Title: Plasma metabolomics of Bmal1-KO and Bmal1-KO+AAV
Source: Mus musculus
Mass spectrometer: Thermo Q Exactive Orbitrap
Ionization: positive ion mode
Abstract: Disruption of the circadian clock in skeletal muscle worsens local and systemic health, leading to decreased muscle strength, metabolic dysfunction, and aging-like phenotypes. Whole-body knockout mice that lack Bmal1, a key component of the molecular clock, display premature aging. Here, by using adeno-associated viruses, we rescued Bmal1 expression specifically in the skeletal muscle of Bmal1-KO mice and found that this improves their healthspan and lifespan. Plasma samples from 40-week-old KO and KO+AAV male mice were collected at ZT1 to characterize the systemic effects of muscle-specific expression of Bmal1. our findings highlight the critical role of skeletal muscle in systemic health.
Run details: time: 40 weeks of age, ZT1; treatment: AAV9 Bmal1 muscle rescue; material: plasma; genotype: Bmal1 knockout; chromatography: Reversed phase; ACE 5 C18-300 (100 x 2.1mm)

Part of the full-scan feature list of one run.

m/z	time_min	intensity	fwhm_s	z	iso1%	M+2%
123.079	0.06	1.6e6	1	-	-	-
89.507	0.06	2.1e8	1	-	-	-
144.982	0.06	1.6e7	1	1	5	44
287.887	0.06	1.3e7	1	1	9	-
88.509	0.06	1.3e7	1	-	-	-
90.009	0.06	1.2e7	1	-	-	-
103.956	0.06	1.9e6	1	-	-	-
285.892	0.06	1.7e6	1	-	-	-
110.020	0.06	4.2e8	1	-	-	-
98.512	0.06	3.5e8	1	-	-	-
141.958	0.06	1.2e8	1	1	2	5
182.984	0.06	1.1e8	1	1	6	14
111.020	0.06	7.9e7	1	-	-	-
113.963	0.06	6.8e7	1	1	2	6
99.512	0.06	5.3e7	1	-	-	-
110.521	0.06	4.5e7	1	1	14	6
112.018	0.06	3.3e7	1	-	-	-
98.014	0.06	3.2e7	1	-	-	-
109.522	0.06	2.9e7	1	-	-	-
109.023	0.06	2.7e7	1	-	-	-
154.990	0.06	2.4e7	1	-	-	-
99.014	0.06	2.2e7	1	-	-	-
97.515	0.06	2.2e7	1	-	-	-
100.510	0.06	2.1e7	1	-	-	-
90.507	0.06	1.6e7	1	-	-	-
159.969	0.06	1.6e7	1	1	4	7
140.961	0.06	1.3e7	1	-	-	-
89.009	0.06	1.2e7	1	-	-	-
77.999	0.06	1.2e7	1	-	-	-
406.746	0.06	1.2e7	1	2	49	-
172.956	0.06	1.2e7	1	1	4	-
420.762	0.06	9.2e6	1	2	40	-
181.987	0.06	8.9e6	1	-	-	-
87.004	0.06	8.4e6	1	-	-	-
112.967	0.06	7.6e6	1	-	-	-
139.963	0.06	7.3e6	1	-	-	-
418.746	0.06	7.0e6	1	2	64	-
180.989	0.06	6.8e6	1	-	-	-
186.980	0.06	6.3e6	1	1	6	12
113.017	0.06	4.6e6	1	-	-	-
111.968	0.06	4.2e6	1	-	-	-
419.752	0.06	4.0e6	1	-	-	-
131.929	0.06	4.0e6	1	-	-	-
131.974	0.06	3.9e6	1	-	-	-
117.028	0.06	3.4e6	1	-	-	-
100.014	0.06	3.3e6	1	-	-	-
139.987	0.06	3.3e6	1	-	-	-
101.509	0.06	3.3e6	1	-	-	-
140.995	0.06	3.0e6	1	-	-	-
138.995	0.06	3.0e6	1	-	-	-
286.891	0.06	2.6e6	1	-	-	-
145.954	0.06	2.6e6	1	-	-	-
108.518	0.06	2.6e6	1	-	-	-
478.328	0.06	2.4e6	1	1	25	-
136.966	0.06	2.4e6	1	-	-	-
111.519	0.06	2.4e6	1	-	-	-
105.520	0.06	1.9e6	1	-	-	-
369.350	0.06	1.9e6	1	1	30	-
156.990	0.06	1.8e6	1	-	-	-
78.999	0.06	1.7e6	1	-	-	-
100.011	0.06	1.7e6	1	-	-	-
124.087	0.06	1.6e6	1	-	-	-
152.994	0.06	1.5e6	1	-	-	-
153.993	0.06	1.5e6	1	-	-	-
131.533	0.06	1.5e6	1	-	-	-
338.340	0.06	1.5e6	1	1	20	-
305.898	0.06	1.4e6	1	-	-	-
359.164	0.06	1.4e6	1	-	-	-
114.964	0.06	1.3e6	1	-	-	-
117.959	0.06	1.3e6	1	-	-	-
100.932	0.06	1.3e6	1	-	-	-
86.506	0.06	1.3e6	1	-	-	-
138.980	0.06	1.3e6	1	-	-	-
72.937	0.06	1.2e6	1	-	-	-
157.973	0.06	1.2e6	1	-	-	-
200.995	0.06	1.2e6	1	-	-	-
163.990	0.06	1.2e6	1	-	-	-
434.228	0.06	5.1e6	1	1	33	8
758.567	0.06	3.3e6	1	1	46	22
786.598	0.06	2.6e6	1	1	45	17
782.567	0.06	2.1e6	1	1	46	-
431.754	0.06	1.7e6	1	2	54	-
406.249	0.06	1.4e6	1	-	-	-
83.061	0.06	1.3e6	1	-	-	-
432.761	0.06	1.2e6	1	2	81	-
224.011	0.06	1.2e6	1	-	-	-
784.580	0.06	1.2e6	1	1	31	-
90.526	0.07	6.8e6	1	-	-	-
102.034	0.07	4.8e6	1	-	-	-
118.086	0.07	4.2e6	35	1	5	-
140.068	0.07	2.7e6	1	1	6	-
94.045	0.07	2.6e6	1	-	-	-
82.537	0.07	2.5e6	1	-	-	-
130.966	0.08	8.3e6	2	1	1	-
171.992	0.08	8.0e6	2	1	4	-
199.987	0.08	2.5e6	2	1	5	-
158.961	0.08	9.7e6	3	1	2	-
148.977	0.08	3.0e6	5	1	1	-
128.951	0.08	1.1e6	16	-	-	-
99.531	0.61	5.1e6	4	-	-	-
88.023	0.62	5.7e6	4	-	-	-
105.003	0.62	1.7e7	3	1	13	15
86.993	0.62	1.1e7	3	1	1	15
102.970	0.62	6.4e6	3	-	-	-
123.014	0.62	1.3e6	3	-	-	-
120.981	0.62	1.2e6	3	-	-	-
111.009	0.63	7.2e6	3	1	8	1
152.035	0.63	2.0e6	4	-	-	-
83.536	0.63	1.9e6	4	-	-	-
146.029	0.63	4.0e6	4	1	12	15
90.526	0.63	2.9e7	3	1	0	3
79.018	0.63	2.6e7	3	-	-	-
82.537	0.63	1.3e7	4	-	-	-
70.013	0.63	8.8e6	3	-	-	-
132.998	0.63	4.8e6	3	1	12	-
130.965	0.63	2.3e6	4	1	3	-
114.988	0.63	2.0e6	3	1	14	18
91.028	0.63	1.9e6	3	-	-	-
100.025	0.63	1.6e6	4	-	-	-
83.038	0.63	1.4e6	4	-	-	-
87.994	0.63	1.3e6	3	1	8	-
79.520	0.63	1.2e6	3	-	-	-
128.019	0.64	1.0e8	3	1	12	14
110.009	0.64	6.4e7	3	-	-	-
125.986	0.64	2.9e7	3	1	3	-
151.035	0.64	1.7e7	3	-	-	-
84.960	0.64	1.1e7	3	1	1	-
112.006	0.64	9.1e6	3	1	3	1
143.996	0.64	7.6e6	4	1	4	-
81.521	0.64	4.5e6	3	-	-	-
156.014	0.64	3.9e6	3	-	-	-
153.032	0.64	2.3e6	4	1	7	-
218.983	0.64	2.2e6	3	1	26	27
82.014	0.64	1.4e6	4	-	-	-
241.999	0.64	1.4e6	3	1	26	28
140.068	0.65	2.4e6	2	1	6	-
216.950	0.65	2.3e6	3	-	-	-
156.042	0.65	1.4e6	3	1	9	7
152.947	0.66	1.6e6	2	-	-	-
288.920	0.66	3.3e6	2	1	5	5
272.943	0.66	3.0e6	2	1	16	13
204.956	0.66	2.5e6	2	1	14	14
220.934	0.66	2.3e6	2	1	3	2
408.918	0.66	1.3e6	2	1	20	17
424.894	0.67	1.3e6	2	1	11	11
340.930	0.67	1.1e6	2	1	19	16
702.861	0.69	2.3e6	2	1	15	5
718.835	0.69	1.8e6	2	1	14	10
770.848	0.69	1.6e6	2	1	14	5
838.836	0.69	1.4e6	2	1	14	6
786.822	0.69	1.2e6	2	1	17	12
90.977	0.69	3.5e7	3	-	-	-
158.964	0.69	2.7e7	2	1	2	1
362.925	0.69	1.0e7	2	1	6	2
430.912	0.69	9.0e6	2	1	7	2
174.937	0.69	6.8e6	2	1	2	7
378.899	0.69	6.8e6	2	1	6	8
446.886	0.69	6.0e6	2	1	7	9
294.938	0.69	5.2e6	2	1	5	2
310.911	0.69	4.2e6	2	1	5	7
498.899	0.69	4.1e6	2	1	8	3
566.886	0.69	3.1e6	2	1	10	4
514.873	0.69	2.6e6	2	1	8	10
634.874	0.69	2.3e6	2	1	12	5
582.860	0.69	2.0e6	2	1	10	10
650.848	0.69	1.6e6	2	1	16	11
226.951	0.69	7.7e7	2	1	3	1
242.924	0.69	3.8e7	2	1	3	7
122.924	0.69	1.0e7	3	1	1	15
258.898	0.69	8.9e6	2	1	3	14
106.951	0.69	7.9e6	2	1	1	8
394.873	0.69	2.3e6	2	1	6	16
462.860	0.69	2.1e6	1	1	7	17
190.911	0.69	2.0e6	2	1	3	15
326.885	0.69	1.4e6	2	-	-	-
274.872	0.69	1.2e6	2	1	3	19
420.883	0.70	2.8e6	1	1	5	30
436.857	0.70	2.0e6	1	-	-	-
488.871	0.70	1.5e6	1	-	-	-
352.896	0.70	3.5e6	1	-	-	-
368.870	0.70	2.6e6	1	-	-	-
284.909	0.70	1.6e6	1	-	-	-
264.843	0.70	1.3e6	1	-	-	-
300.883	0.70	1.3e6	1	-	-	-
354.893	0.70	1.1e6	1	-	-	-
216.922	0.71	2.7e7	1	1	2	32
232.896	0.71	2.0e7	2	1	3	39
248.870	0.71	6.9e6	2	1	2	43
410.854	0.71	1.8e6	1	-	-	-
342.867	0.71	1.7e6	1	-	-	-
358.841	0.71	1.6e6	1	-	-	-
426.828	0.71	1.5e6	1	-	-	-
412.851	0.71	1.1e6	1	-	-	-
148.935	0.71	1.7e6	2	-	-	-
290.854	0.71	1.5e6	2	-	-	-
274.881	0.71	1.4e6	1	-	-	-
418.797	0.71	1.3e6	2	-	-	-
416.800	0.71	1.3e6	2	-	-	-
400.826	0.71	1.2e6	1	-	-	-
402.823	0.71	1.2e6	1	-	-	-
